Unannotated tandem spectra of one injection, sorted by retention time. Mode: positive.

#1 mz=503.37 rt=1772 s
487.1512 100
485.1644 70
486.0685 46
192.9898 33
459.3000 26
460.2572 24
431.1923 16
443.1591 16
442.3638 15
475.2600 15
457.0391 15
435.1035 12
206.9039 11
445.3377 10
348.2342 10
444.1520 10
401.1386 10
467.2348 9

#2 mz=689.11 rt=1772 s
671.2689 100
670.3524 57
658.2783 40
644.5808 39
600.3755 32
661.5204 31
644.0794 30
589.3337 29
471.1715 28
394.1167 26
652.9225 25
608.3217 23
520.3843 23
609.0740 23
367.1186 22
360.3628 21
563.1915 20
380.1595 20

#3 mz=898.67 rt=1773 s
880.0695 100
512.1818 56
528.8054 39
830.5154 33
655.1763 30
753.0034 26
568.3266 26
879.2600 25
633.1443 24
460.3832 24
544.2853 22
517.2296 22
493.3963 22
829.8658 20
489.2266 20
641.5300 19
584.5286 19
372.3612 19

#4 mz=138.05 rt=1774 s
109.9407 100
121.0753 81
110.9739 43
120.0620 22
55.9687 19
94.8874 12
68.0723 10
107.8776 7
69.0955 6
123.1237 5

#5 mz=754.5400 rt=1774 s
695.3273 100
571.3950 17
736.2377 12
696.1042 7
745.6826 7
406.2870 5
437.3471 5
673.2205 5
708.0679 5
377.0716 4
664.5172 4
622.0647 4
594.6432 4
553.4977 4
608.2603 4
382.2256 4
638.4620 4
392.1316 4

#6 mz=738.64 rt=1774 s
721.2415 100
597.5263 37
720.0132 34
389.3342 28
719.0731 27
593.3922 25
611.1763 25
692.3551 25
413.2547 24
694.4736 23
618.1655 23
708.2603 22
446.4031 21
361.0003 21
592.0924 20
453.3760 20
458.8825 19
581.2445 18

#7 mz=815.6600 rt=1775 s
757.3958 100
413.1718 25
725.3101 24
475.0313 19
797.2247 18
367.0576 15
797.9953 12
327.2738 11
751.3048 10
416.2987 10
421.1554 9
747.6711 8
496.9825 8
799.5083 8
625.2481 8
771.7296 8
557.2612 8
655.2473 7

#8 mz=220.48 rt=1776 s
202.0173 100
203.0484 96
204.0330 58
177.9635 38
205.0809 30
177.1291 29
193.0569 28
192.0919 26
179.0095 26
162.0010 26
176.0102 23
190.8711 21
163.9710 19
179.8867 16
136.0678 15
190.1252 15
211.7770 14
160.1251 13

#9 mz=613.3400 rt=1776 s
595.3489 100
596.3803 45
569.3218 38
570.3526 29
557.1766 26
545.2825 23
594.3734 23
554.3784 21
568.4351 20
581.3571 20
555.4608 19
553.1721 15
415.3055 15
597.3937 14
255.2151 13
585.0431 13
539.3922 13
540.8850 13

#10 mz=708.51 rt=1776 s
663.3091 100
386.0106 11
607.2611 10
662.5217 8
588.6362 5
640.8426 5
690.3884 5
576.6055 4
691.3051 4
359.3065 4
505.0526 4
607.7758 4
446.9070 3
567.4260 3
664.3747 3

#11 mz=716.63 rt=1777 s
716.6276 100
698.1751 93
670.9360 47
673.1450 38
672.1416 32
697.6045 32
698.9174 31
488.8985 28
303.0341 27
409.2336 23
567.1843 23
648.6340 22
432.1403 22
623.4647 22
656.1088 20
214.2743 20
407.4107 20
382.3252 19

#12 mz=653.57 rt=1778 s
635.3343 100
609.2587 55
636.2864 53
480.3412 30
607.7205 29
401.3484 24
483.0702 22
507.3363 18
388.7875 17
296.2157 17
600.5700 17
582.1533 17
503.0869 16
383.4368 15
319.2684 15
323.0168 15
364.6979 14
436.4597 14

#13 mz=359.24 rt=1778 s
341.1445 100
342.1966 80
314.1178 33
331.1139 32
300.1507 25
316.2375 24
340.2126 22
313.2218 22
315.2262 19
332.2508 17
330.2644 16
298.1461 14
343.1614 12
286.2162 12
245.1342 11
278.2193 10
274.2120 9
302.1558 9

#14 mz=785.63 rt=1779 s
767.4428 100
701.4686 42
683.3361 38
489.3466 34
439.3725 32
743.6316 31
742.5411 30
727.7698 29
611.2465 21
732.4356 20
741.2982 19
725.4164 19
473.0523 18
686.0867 18
661.6528 17
448.2439 17
755.9279 16
629.4976 16

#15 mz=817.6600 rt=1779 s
759.3854 100
398.7731 26
799.3171 25
770.8671 25
383.3211 25
595.3492 17
787.5862 16
727.3355 15
509.6570 14
468.0540 14
732.2251 14
735.7540 14
776.6871 13
758.4876 12
771.5310 12
516.0220 11
760.9998 10
537.4151 10

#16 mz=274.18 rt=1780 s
256.0905 100
257.0414 39
246.0276 37
230.1722 25
215.0583 24
232.1960 24
230.9962 19
228.1539 18
259.1532 18
216.1543 16
233.1263 14
229.1524 13
238.0905 12
218.1970 12
202.1608 12
213.8695 11
212.0042 10
186.1070 9

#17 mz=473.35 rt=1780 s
431.2208 100
413.1956 94
455.0673 25
456.2600 16
429.1643 8
437.0723 7
386.2875 7
454.2956 6
445.3333 6
414.3039 5
417.1672 5
415.7144 5
341.2458 4
464.3017 4
430.2141 4
457.1004 4
345.2137 3
369.3296 3

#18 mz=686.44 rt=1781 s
668.3096 100
456.1696 28
625.5928 27
667.5603 24
669.3885 22
658.1609 18
498.4586 18
500.2542 18
595.7689 17
614.7003 17
658.8989 17
481.2258 16
624.0046 15
522.2650 14
641.2650 14
642.2823 14
486.2201 13
640.3040 13

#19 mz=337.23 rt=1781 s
319.0762 100
320.2540 26
295.0575 21
277.1070 20
309.1406 18
290.9805 17
293.0299 16
292.1104 16
321.1730 15
279.0600 15
294.1339 10
278.1891 10
248.9077 8
280.2116 7
305.0913 7
180.1810 7
221.2203 6
246.2716 6

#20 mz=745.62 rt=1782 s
727.3807 100
698.9341 46
468.1293 38
474.9201 34
714.3479 33
595.2542 30
699.7316 25
629.5409 25
609.0798 25
351.9757 22
626.4088 21
688.2645 21
736.6219 20
536.1721 19
689.4222 19
410.9663 19
717.6677 18
400.4751 16

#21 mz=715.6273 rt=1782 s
698.3376 100
697.3777 93
545.3830 56
673.2247 55
688.6367 51
604.3143 45
615.3128 44
373.1517 43
668.2217 43
569.3970 37
434.3584 36
447.2051 34
669.1349 34
358.1103 33
652.0900 32
290.2418 32
672.2726 30
498.2534 28

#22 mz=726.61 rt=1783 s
431.9812 100
708.2034 78
430.9858 77
450.2377 64
553.2101 26
516.2279 18
473.3567 16
480.7630 16
250.2671 14
569.3973 13
708.8426 12
558.0031 12
321.8431 11
403.3802 11
698.1302 11
472.8416 10
493.3506 10
540.8405 10

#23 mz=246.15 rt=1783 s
228.0478 100
204.1137 33
218.0218 32
229.0892 31
188.0661 30
231.0619 28
187.0668 27
205.1240 23
203.1799 19
214.9989 19
190.0356 16
200.8754 14
174.1661 12
201.9947 12
216.1871 12
186.1151 11
200.0936 11
176.0933 10

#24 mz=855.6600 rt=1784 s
827.4761 100
535.0454 72
837.5674 66
559.3256 66
322.8096 55
794.4349 55
699.5754 45
305.6691 44
823.0485 42
529.3171 40
836.7984 37
433.3407 34
811.4277 34
427.2567 33
512.1054 32
575.3468 32
729.1429 28
664.2015 25

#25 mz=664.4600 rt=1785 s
608.2419 100
607.2256 46
552.1612 25
646.3079 15
551.3671 12
604.4697 8
544.3116 7
647.5081 7
518.2570 4
538.8560 4
491.2022 4
545.5394 4
331.3288 3
605.2585 3
461.1743 3

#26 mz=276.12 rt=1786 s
258.1197 100
232.1474 21
217.1754 20
248.2687 20
216.0475 18
259.2257 17
190.2031 12
257.1611 10
234.1992 10
233.0712 10
215.1814 9
203.1746 9
230.0697 9
246.2896 9
217.9735 9
202.0636 8
231.1607 8
204.1962 7

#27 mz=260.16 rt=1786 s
242.1303 100
243.0964 61
232.0917 49
216.2300 43
231.2445 35
200.0988 35
214.1375 32
218.0311 32
201.0172 28
203.0590 26
215.1301 26
217.0959 26
229.0694 24
233.2425 24
202.1088 23
230.0684 20
188.0547 19
245.2207 19

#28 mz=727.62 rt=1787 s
709.2495 100
433.0339 40
710.2286 27
667.5667 21
598.5612 17
684.4197 17
680.9755 16
377.3613 16
432.3401 16
348.3253 14
585.6000 14
691.0984 13
240.1572 13
336.2176 12
668.4293 12
431.1753 12
692.1533 11
352.3281 11

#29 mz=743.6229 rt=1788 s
725.4364 100
715.4113 27
727.6937 18
658.4702 18
352.2204 17
414.8726 16
699.3425 16
724.8538 16
726.4558 15
434.7052 15
675.5726 15
640.5005 14
607.0309 14
615.6569 14
629.3972 13
379.0829 13
671.3921 12
336.0324 12

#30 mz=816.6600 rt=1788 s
758.2458 100
774.3497 64
668.2708 26
445.1899 20
439.2122 17
654.0585 16
252.9060 15
632.6400 15
481.0544 14
725.7544 13
532.4493 11
455.3314 11
420.9998 11
770.4917 11
731.4809 10
558.4730 10
535.3016 9
656.0929 9

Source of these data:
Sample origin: Spheciospongia vesparium
MS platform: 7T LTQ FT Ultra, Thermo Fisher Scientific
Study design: Dissolved organic matter in reef seawater was profiled to test how sponge metabolism changes its composition. Seawater entering (inhalant) and exiting (exhalent) two Caribbean sponge species was compared with off reef seawater.
This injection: setting: near-shore hard bottom reef; method: reverse phase LC, positive ESI, FT-ICR; material: seawater dissolved organic matter extract; treatment: inhalant reef water
Dataset: MetaboLights MTBLS281 - GNPS Sponge exhalent seawater contains a unique chemical profile of dissolved organic matter
Accession: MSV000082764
